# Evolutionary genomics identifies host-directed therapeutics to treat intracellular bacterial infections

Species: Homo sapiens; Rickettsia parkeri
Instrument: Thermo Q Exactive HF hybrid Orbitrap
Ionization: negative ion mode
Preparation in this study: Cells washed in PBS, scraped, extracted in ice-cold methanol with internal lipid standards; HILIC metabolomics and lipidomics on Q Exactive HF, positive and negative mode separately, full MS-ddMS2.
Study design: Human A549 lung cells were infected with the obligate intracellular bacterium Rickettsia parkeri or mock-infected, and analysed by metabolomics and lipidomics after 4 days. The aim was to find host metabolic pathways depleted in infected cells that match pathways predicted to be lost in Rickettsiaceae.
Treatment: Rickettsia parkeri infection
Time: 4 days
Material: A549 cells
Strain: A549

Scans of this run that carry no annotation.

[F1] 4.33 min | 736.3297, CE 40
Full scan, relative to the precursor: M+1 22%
335.332=1.00 397.332=0.75 379.322=0.50 301.785=0.33 61.987=0.23 493.171=0.21 189.924=0.19 219.074=0.18 66.002=0.17 58.895=0.16

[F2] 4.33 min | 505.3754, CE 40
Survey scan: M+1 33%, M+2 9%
59.013=1.00 445.355=0.08

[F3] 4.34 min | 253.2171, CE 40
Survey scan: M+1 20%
253.217=1.00 209.190=0.02

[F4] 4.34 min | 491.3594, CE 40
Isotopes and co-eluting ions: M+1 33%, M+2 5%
301.800=1.00 212.801=0.22 262.005=0.22 247.134=0.22 94.944=0.21

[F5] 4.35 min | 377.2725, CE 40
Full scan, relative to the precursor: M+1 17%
301.794=1.00 137.843=0.66 263.233=0.64 205.214=0.63

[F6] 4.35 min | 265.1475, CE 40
96.959=1.00 265.148=0.97 262.688=0.05 114.900=0.05 95.373=0.05 55.209=0.04 102.519=0.04

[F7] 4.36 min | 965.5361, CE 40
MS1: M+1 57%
883.534=1.00 78.958=0.42 281.249=0.29 241.012=0.16 87.944=0.11 882.084=0.10 96.968=0.10 102.120=0.09 100.900=0.09

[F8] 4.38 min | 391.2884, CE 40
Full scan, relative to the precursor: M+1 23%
59.013=1.00 301.806=0.10

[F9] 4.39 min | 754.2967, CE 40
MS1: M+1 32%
118.991=1.00 162.982=0.43 312.290=0.08 301.803=0.05 168.989=0.05 78.958=0.05

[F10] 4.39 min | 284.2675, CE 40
284.267=1.00 51.282=0.04 93.843=0.04 166.655=0.03 97.259=0.03 73.018=0.03

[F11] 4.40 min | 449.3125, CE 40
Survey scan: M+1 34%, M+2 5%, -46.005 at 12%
301.789=1.00 274.062=0.26 61.984=0.24 323.952=0.22 108.918=0.21

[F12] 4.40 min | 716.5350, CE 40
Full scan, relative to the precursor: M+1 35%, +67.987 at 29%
659.515=1.00 78.958=0.87 168.043=0.34 301.810=0.17 479.255=0.07 181.783=0.06 135.115=0.05 332.383=0.05

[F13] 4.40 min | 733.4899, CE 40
78.958=1.00 659.513=0.67 168.042=0.25 59.013=0.06 646.454=0.05 255.232=0.05

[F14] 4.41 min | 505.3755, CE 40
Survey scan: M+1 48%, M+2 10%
59.012=1.00 445.353=0.08

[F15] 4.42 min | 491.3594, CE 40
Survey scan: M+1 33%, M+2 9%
301.808=1.00 179.064=0.28 119.984=0.28 147.852=0.26 128.923=0.24 181.155=0.24

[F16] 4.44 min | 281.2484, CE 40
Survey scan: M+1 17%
281.248=1.00 70.311=0.01

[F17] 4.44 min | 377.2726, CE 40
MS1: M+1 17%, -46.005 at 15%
301.782=1.00 301.818=0.69 62.209=0.60 208.736=0.54 124.207=0.51 145.163=0.51

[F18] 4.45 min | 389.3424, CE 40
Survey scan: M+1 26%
389.342=1.00 59.013=0.09 301.793=0.07 284.966=0.04 103.896=0.04

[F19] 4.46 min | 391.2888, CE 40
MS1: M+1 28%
59.013=1.00 301.780=0.08

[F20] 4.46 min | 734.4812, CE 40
78.958=1.00 660.516=0.64 168.042=0.19 301.217=0.15 253.217=0.14 152.995=0.07 255.234=0.06 647.458=0.06 659.523=0.05 734.479=0.05 301.796=0.04 256.235=0.04

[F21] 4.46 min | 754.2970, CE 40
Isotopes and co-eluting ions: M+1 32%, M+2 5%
168.989=1.00 312.291=0.54 212.979=0.30 301.771=0.10 118.992=0.09 301.813=0.07 164.997=0.06 162.981=0.05 116.996=0.04 297.163=0.04 152.994=0.04

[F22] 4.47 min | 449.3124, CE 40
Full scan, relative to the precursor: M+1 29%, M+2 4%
301.773=1.00 301.813=0.97 159.802=0.51 389.740=0.49

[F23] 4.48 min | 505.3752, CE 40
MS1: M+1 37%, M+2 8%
59.013=1.00 445.356=0.08

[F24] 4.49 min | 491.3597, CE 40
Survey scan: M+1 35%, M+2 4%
301.804=1.00 88.627=0.27 110.362=0.26 58.716=0.24 183.142=0.23 64.263=0.23 54.055=0.22 187.622=0.22 174.480=0.21 74.444=0.20 56.730=0.19

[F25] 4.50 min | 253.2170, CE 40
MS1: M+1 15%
253.217=1.00 253.186=0.03 253.248=0.03 253.152=0.02

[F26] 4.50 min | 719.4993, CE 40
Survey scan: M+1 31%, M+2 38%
227.201=1.00 78.958=0.44 255.233=0.36 662.478=0.33 719.495=0.21 301.799=0.16 253.218=0.14 233.747=0.10 501.198=0.10 400.315=0.10 544.929=0.09

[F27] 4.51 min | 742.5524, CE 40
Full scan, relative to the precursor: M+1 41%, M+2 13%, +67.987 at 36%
78.958=1.00 685.528=0.97 168.042=0.32 301.802=0.10 543.974=0.08 487.134=0.07 352.670=0.07 442.288=0.06

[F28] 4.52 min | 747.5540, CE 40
255.233=1.00 281.249=0.98 78.958=0.12 152.995=0.06 687.532=0.04 253.218=0.04

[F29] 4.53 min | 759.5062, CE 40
78.958=1.00 685.529=0.66 168.042=0.29 59.012=0.05 672.468=0.05 152.995=0.04

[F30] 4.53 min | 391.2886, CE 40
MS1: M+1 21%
59.013=1.00 301.798=0.04

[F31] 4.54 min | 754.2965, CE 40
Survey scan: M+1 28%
312.291=1.00 301.787=0.26 218.986=0.10 339.156=0.05 195.865=0.05 77.940=0.05 78.958=0.05 152.127=0.05 118.849=0.05 79.934=0.04

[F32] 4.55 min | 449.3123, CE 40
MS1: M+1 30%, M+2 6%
301.806=1.00 75.323=0.56 90.857=0.56 71.857=0.54 102.516=0.54 94.684=0.53 75.184=0.53 75.145=0.51 111.992=0.50

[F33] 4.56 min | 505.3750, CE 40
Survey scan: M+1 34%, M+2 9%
59.013=1.00 445.354=0.07 301.793=0.05

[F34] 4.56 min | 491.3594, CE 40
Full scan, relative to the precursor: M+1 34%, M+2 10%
301.789=1.00 358.602=0.22 78.551=0.21 121.304=0.20 211.101=0.19 71.499=0.19 82.864=0.18

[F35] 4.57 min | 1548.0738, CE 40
281.249=1.00 774.538=0.54 773.535=0.48 282.252=0.29

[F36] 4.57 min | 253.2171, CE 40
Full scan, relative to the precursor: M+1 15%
253.217=1.00 129.142=0.01

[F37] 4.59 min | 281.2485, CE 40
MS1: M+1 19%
281.248=1.00 132.901=0.01

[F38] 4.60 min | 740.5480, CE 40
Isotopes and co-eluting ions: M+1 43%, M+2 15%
288.293=1.00 740.546=0.60 241.217=0.42 78.958=0.18 152.995=0.14 301.812=0.05

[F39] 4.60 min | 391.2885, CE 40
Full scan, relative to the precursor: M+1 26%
59.013=1.00 301.792=0.15

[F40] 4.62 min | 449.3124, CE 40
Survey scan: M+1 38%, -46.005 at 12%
301.784=1.00 446.243=0.29 99.458=0.26 299.390=0.25 78.174=0.25 54.277=0.21

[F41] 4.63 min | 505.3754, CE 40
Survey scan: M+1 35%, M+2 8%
59.013=1.00 445.354=0.08 301.798=0.06

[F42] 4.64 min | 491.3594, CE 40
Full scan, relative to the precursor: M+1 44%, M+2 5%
301.776=1.00 301.818=0.64 394.198=0.33 467.693=0.29 183.952=0.28 232.155=0.28 212.891=0.27

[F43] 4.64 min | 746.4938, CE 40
78.958=1.00 686.535=0.43 659.467=0.29 269.249=0.26 152.995=0.25 168.042=0.17 253.217=0.16 301.806=0.13 255.233=0.13 405.241=0.12 746.498=0.09 689.500=0.07 227.202=0.07 391.225=0.06 96.968=0.05 283.265=0.05

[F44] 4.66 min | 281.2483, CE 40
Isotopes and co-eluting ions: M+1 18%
281.249=1.00 281.159=0.01 281.172=0.01

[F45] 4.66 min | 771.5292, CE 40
253.217=1.00 281.249=0.37 714.510=0.37 771.520=0.28 78.958=0.22 301.797=0.17 279.233=0.13 231.758=0.09 585.282=0.09 289.184=0.09 192.067=0.08

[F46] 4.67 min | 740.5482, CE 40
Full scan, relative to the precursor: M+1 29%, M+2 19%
288.292=1.00 301.796=0.72 740.546=0.53 241.219=0.35 152.995=0.17 78.958=0.15 75.973=0.08 698.899=0.08 176.154=0.07 83.894=0.07

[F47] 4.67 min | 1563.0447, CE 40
859.536=1.00 255.233=0.14 241.012=0.11 283.263=0.10 305.250=0.08 301.792=0.08 152.995=0.07 277.218=0.05

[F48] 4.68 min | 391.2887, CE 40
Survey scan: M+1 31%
59.013=1.00 301.775=0.11 301.816=0.06 100.990=0.04

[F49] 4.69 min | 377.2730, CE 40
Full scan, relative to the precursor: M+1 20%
301.781=1.00 241.186=0.83 101.135=0.78 56.029=0.72 192.805=0.71 104.038=0.68 61.005=0.64 154.011=0.64 77.906=0.63

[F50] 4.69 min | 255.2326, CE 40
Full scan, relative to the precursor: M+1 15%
255.233=1.00 80.072=0.01

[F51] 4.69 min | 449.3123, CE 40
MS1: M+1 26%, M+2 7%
301.782=1.00 433.258=0.24 253.337=0.21 126.058=0.19 61.305=0.18
